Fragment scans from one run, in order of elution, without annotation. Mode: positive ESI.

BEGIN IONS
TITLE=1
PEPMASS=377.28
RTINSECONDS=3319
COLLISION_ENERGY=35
288.202 3
342.263 6
359.250 100
360.328 4
END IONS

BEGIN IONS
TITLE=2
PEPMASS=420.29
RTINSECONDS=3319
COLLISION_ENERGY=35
239.176 7
244.099 21
252.224 25
257.174 46
261.218 19
263.101 35
275.749 24
318.201 18
353.367 67
357.341 11
359.444 21
367.052 100
371.276 49
END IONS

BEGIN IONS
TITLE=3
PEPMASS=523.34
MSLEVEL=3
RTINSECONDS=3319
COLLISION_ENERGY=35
439.474 3
445.459 5
451.299 4
457.415 100
469.357 11
487.434 79
505.380 24
END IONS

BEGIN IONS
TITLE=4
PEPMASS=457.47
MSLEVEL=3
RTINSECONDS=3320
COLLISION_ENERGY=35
150.001 4
177.137 2
344.404 5
362.377 3
439.434 100
END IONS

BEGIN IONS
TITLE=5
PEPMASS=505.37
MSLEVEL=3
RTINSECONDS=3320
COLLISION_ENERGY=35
342.265 6
361.332 3
382.003 2
423.383 2
439.410 100
469.436 19
487.340 26
END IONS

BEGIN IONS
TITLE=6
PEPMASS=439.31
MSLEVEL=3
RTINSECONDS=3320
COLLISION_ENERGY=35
149.935 31
203.973 100
270.126 22
342.827 45
344.688 67
422.229 35
END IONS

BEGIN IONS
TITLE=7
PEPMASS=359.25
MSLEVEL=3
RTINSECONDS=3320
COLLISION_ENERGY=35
151.179 5
163.932 3
165.020 2
201.235 3
215.334 7
218.351 5
221.147 3
225.165 7
227.238 4
237.231 5
243.171 10
245.259 7
253.231 12
271.243 30
288.139 56
324.325 9
341.328 31
342.309 100
END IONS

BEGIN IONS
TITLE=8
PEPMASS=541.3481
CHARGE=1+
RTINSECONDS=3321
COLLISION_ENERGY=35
373.392 5
391.217 17
457.426 11
469.352 3
487.416 16
505.386 10
523.436 100
END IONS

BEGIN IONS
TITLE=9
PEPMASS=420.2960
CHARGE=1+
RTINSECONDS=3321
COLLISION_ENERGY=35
139.064 6
172.994 6
269.200 46
287.243 12
344.126 8
349.195 29
352.965 11
362.073 9
367.237 89
371.040 100
385.242 64
388.990 14
391.772 11
399.984 6
401.187 5
402.433 99
403.204 19
405.301 27
END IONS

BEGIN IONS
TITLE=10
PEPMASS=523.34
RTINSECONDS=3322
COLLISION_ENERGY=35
342.341 5
361.291 4
439.441 23
457.487 6
469.478 4
487.242 24
504.767 5
505.430 100
END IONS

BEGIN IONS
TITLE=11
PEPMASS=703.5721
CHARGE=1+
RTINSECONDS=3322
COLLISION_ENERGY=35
384.232 26
460.528 74
571.348 60
599.925 23
612.208 18
627.322 24
630.269 34
631.955 22
638.122 25
647.502 63
650.326 29
661.411 30
662.263 31
681.412 89
682.362 29
685.885 84
686.629 100
691.250 34
END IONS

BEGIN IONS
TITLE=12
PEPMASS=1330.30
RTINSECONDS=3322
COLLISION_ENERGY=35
866.120 23
905.332 13
925.667 9
1268.962 12
1270.194 15
1273.547 18
1287.660 43
1307.167 100
1313.380 32
END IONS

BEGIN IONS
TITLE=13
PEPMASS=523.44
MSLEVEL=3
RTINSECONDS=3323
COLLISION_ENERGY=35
439.410 3
445.398 7
451.495 2
457.407 100
469.445 12
486.865 5
487.502 74
505.333 35
END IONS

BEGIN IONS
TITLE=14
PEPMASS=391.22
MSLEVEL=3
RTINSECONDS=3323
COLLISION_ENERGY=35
373.348 100
END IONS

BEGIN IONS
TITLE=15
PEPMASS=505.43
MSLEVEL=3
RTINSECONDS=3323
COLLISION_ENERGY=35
342.240 3
373.259 4
439.409 100
449.296 5
469.375 38
487.369 15
END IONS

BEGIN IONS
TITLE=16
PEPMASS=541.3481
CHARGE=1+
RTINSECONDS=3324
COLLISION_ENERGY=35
373.335 4
391.401 14
457.359 14
487.498 13
505.394 9
523.336 100
END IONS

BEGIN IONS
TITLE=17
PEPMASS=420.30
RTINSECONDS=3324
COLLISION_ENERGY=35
261.173 6
269.267 11
285.122 7
288.203 7
339.295 13
353.232 33
357.292 12
367.199 24
371.190 94
374.082 8
375.659 8
379.239 7
383.427 10
384.824 33
388.285 13
389.049 30
402.354 100
403.277 20
END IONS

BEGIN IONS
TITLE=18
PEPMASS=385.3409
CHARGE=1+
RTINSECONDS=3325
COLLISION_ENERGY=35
273.224 2
332.303 8
349.374 59
367.359 100
368.365 27
END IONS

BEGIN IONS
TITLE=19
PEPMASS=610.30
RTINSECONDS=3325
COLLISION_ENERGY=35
178.149 2
180.024 2
208.114 2
216.017 2
223.178 10
225.155 6
268.193 28
304.263 4
305.173 2
325.228 6
348.240 27
592.352 100
595.940 4
END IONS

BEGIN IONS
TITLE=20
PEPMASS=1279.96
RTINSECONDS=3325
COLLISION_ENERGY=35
565.577 66
588.679 51
728.549 100
739.369 41
1072.889 30
1261.057 69
END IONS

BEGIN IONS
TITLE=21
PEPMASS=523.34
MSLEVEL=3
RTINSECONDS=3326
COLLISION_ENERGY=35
361.310 2
379.547 3
433.334 2
439.475 5
445.498 9
451.324 6
457.470 100
469.595 15
487.488 95
505.330 37
END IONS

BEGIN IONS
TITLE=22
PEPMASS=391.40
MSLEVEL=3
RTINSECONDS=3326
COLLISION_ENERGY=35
342.413 2
373.382 100
END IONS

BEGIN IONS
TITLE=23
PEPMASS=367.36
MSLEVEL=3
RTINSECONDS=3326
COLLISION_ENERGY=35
332.589 2
349.408 42
350.460 100
END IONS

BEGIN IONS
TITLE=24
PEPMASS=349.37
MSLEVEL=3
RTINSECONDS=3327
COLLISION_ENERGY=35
132.826 11
168.080 11
217.316 5
219.668 4
227.487 4
238.374 12
266.435 4
278.172 21
280.476 11
308.161 14
331.438 30
332.386 100
END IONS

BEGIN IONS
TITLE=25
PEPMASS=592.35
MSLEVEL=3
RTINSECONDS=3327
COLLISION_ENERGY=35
221.091 8
243.412 2
259.064 8
266.400 2
268.155 15
276.933 2
305.132 95
307.429 8
325.272 70
327.440 5
348.158 100
436.270 2
574.487 4
END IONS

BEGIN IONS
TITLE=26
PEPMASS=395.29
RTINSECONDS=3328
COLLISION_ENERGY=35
359.325 16
377.335 100
END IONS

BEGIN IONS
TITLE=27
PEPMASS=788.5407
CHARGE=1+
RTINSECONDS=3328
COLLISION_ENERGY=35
265.199 2
603.506 100
661.281 2
690.450 2
END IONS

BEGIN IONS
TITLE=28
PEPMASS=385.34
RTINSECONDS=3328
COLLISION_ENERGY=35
225.276 3
243.240 3
273.308 2
332.375 7
349.370 57
367.361 100
368.369 25
373.673 2
END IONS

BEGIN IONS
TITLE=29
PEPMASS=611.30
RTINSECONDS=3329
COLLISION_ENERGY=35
192.222 3
206.081 3
207.038 5
208.106 3
223.202 20
268.178 91
269.257 18
304.937 19
306.286 3
320.146 10
325.122 4
348.315 36
349.317 14
488.515 3
515.203 5
549.361 7
592.368 34
593.265 100
END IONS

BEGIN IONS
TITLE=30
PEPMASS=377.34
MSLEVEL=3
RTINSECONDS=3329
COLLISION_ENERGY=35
273.364 2
290.278 4
330.386 10
348.285 2
359.268 100
360.251 6
END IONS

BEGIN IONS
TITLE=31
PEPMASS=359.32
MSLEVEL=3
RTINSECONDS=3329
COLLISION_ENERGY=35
180.124 3
227.279 4
229.324 2
245.209 20
247.007 5
255.220 7
272.214 4
273.366 3
274.295 10
290.193 3
312.154 7
316.388 3
324.243 3
330.263 100
341.324 5
342.294 10
END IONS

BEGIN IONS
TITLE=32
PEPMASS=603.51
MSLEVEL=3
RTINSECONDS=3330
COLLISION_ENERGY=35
245.418 21
247.309 93
261.224 47
263.372 100
265.322 67
319.000 34
529.912 26
END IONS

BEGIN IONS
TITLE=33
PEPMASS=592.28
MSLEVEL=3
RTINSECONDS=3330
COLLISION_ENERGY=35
191.889 2
207.889 3
220.210 3
221.177 4
223.144 9
243.207 6
250.891 3
261.207 2
266.072 2
268.113 5
277.287 6
304.139 7
305.202 85
320.313 4
325.239 33
348.113 100
349.933 2
574.169 8
END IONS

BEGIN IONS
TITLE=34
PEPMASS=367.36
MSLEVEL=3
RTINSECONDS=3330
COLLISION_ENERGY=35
243.361 3
332.123 4
339.139 2
349.343 43
350.427 100
END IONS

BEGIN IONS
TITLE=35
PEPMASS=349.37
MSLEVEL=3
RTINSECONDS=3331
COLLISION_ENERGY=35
121.178 10
182.144 4
195.256 7
224.269 2
237.359 12
239.173 9
250.521 8
251.297 5
277.367 10
278.324 23
280.327 23
306.577 2
314.658 2
331.425 18
332.393 100
END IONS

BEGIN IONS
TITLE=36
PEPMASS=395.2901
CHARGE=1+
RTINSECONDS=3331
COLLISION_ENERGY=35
359.298 19
377.294 100
END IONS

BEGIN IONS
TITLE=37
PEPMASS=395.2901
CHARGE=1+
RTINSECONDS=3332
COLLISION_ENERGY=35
359.342 4
360.314 19
361.270 2
377.317 31
378.320 100
END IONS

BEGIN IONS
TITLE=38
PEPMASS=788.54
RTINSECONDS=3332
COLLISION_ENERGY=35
603.567 100
END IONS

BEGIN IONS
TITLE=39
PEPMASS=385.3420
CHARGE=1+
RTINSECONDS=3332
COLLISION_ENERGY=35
332.343 6
350.354 37
367.385 100
368.426 26
374.017 6
376.094 4
END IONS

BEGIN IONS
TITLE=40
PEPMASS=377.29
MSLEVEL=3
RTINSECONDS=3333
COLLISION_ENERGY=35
290.203 3
330.393 9
359.287 100
360.218 7
END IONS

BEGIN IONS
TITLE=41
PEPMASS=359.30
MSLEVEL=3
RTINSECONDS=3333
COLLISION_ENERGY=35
203.741 3
227.314 3
245.240 12
272.153 2
274.340 6
312.458 2
330.231 100
341.514 4
342.336 9
END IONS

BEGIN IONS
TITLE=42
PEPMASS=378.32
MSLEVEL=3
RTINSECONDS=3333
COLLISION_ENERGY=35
291.040 3
331.287 9
360.303 100
361.345 7
END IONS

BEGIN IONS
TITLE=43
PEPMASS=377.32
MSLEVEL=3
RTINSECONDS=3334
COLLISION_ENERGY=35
245.058 2
290.304 3
330.389 8
342.485 3
348.461 3
359.271 100
360.305 9
END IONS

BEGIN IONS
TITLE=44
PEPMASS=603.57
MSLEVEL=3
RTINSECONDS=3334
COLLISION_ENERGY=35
265.587 34
271.717 78
319.338 44
511.504 100
END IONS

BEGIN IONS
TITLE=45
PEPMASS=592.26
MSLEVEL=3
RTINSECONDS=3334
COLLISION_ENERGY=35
190.037 3
193.003 2
197.273 3
206.262 5
207.384 2
223.178 6
235.236 2
243.142 3
251.130 2
259.211 6
268.136 9
277.373 9
305.152 75
325.305 44
348.219 100
574.199 8
END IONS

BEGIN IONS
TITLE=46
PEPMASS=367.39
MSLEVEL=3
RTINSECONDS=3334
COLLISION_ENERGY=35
122.923 2
165.926 5
207.213 3
252.304 2
253.386 2
260.304 4
273.433 4
278.494 3
308.505 6
349.500 85
350.477 100
END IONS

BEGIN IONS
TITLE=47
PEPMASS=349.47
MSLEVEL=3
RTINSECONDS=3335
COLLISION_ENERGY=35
137.946 2
140.170 2
152.003 2
168.026 3
182.326 4
184.309 4
237.182 12
238.839 16
264.282 7
277.249 6
278.274 4
279.403 20
280.265 4
315.681 7
319.115 2
331.682 17
332.420 100
END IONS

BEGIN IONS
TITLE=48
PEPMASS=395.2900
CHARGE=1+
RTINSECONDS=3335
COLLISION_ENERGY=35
359.321 19
377.288 100
END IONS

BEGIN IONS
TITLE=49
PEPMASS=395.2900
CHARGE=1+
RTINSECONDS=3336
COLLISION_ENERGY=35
359.327 3
360.311 22
378.308 100
END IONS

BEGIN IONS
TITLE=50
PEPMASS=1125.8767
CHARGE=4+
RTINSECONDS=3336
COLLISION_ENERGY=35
1021.310 75
1049.566 78
1077.855 45
1099.696 32
1291.263 36
1329.217 100
1399.251 63
1835.619 37
1896.413 74
1903.031 31
1937.923 45
1940.688 90
1967.203 73
1973.322 94
1977.999 81
1980.535 41
1988.964 35
1999.588 53
END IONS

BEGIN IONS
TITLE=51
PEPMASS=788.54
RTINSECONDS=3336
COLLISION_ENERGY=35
574.250 3
603.585 100
632.197 2
690.486 3
734.173 9
760.377 3
END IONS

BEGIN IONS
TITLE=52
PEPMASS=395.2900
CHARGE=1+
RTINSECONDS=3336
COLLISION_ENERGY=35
359.362 2
361.347 15
377.311 5
379.282 100
END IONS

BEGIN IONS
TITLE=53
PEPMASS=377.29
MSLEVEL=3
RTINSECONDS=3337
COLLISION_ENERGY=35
330.336 9
359.247 100
360.355 6
END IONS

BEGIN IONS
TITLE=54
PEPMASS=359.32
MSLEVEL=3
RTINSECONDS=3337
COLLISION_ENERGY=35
227.147 2
245.241 21
272.367 5
273.164 6
274.202 16
290.201 4
312.386 4
330.257 100
341.907 8
END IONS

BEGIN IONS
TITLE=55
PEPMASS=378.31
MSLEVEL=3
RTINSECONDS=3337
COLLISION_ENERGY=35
246.227 2
331.227 9
360.286 100
361.240 6
END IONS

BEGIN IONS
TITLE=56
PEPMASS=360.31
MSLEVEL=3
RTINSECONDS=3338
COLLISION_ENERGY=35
230.183 3
245.149 5
246.174 11
255.718 5
273.140 6
274.129 7
275.266 6
313.168 7
331.194 100
342.192 4
343.307 4
END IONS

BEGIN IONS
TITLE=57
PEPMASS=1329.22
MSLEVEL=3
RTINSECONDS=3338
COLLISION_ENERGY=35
407.085 25
437.793 14
763.541 14
771.243 23
979.849 13
1122.518 55
1123.234 12
1130.997 31
1131.703 13
1140.448 14
1160.176 41
1210.801 55
1224.828 43
1228.222 32
1257.934 44
1287.079 20
1291.129 100
1296.484 64
END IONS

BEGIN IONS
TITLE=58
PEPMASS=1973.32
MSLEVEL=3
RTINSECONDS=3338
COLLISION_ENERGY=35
1801.540 5
1848.063 9
1887.736 11
1894.354 4
1914.735 10
1921.010 100
1925.726 6
1935.504 9
1944.384 37
1946.506 56
1952.513 9
1953.470 6
1957.547 6
1960.072 4
1962.536 4
1963.846 31
1964.991 50
1971.346 68
END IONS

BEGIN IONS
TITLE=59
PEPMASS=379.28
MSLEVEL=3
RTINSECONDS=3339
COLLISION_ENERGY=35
332.438 7
359.227 5
361.317 100
362.298 8
END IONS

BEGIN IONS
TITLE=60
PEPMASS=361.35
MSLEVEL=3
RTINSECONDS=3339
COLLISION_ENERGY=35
162.051 4
190.035 3
193.892 3
212.496 4
246.169 5
247.164 4
257.407 3
274.449 8
275.743 7
291.606 4
292.278 3
315.229 2
331.192 11
332.384 100
343.143 7
344.285 16
END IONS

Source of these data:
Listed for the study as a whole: food metagenome, blank sample
Acquired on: LTQ-FT (Thermo Fisher Scientific)
This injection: food: Bread; organism: food metagenome
Data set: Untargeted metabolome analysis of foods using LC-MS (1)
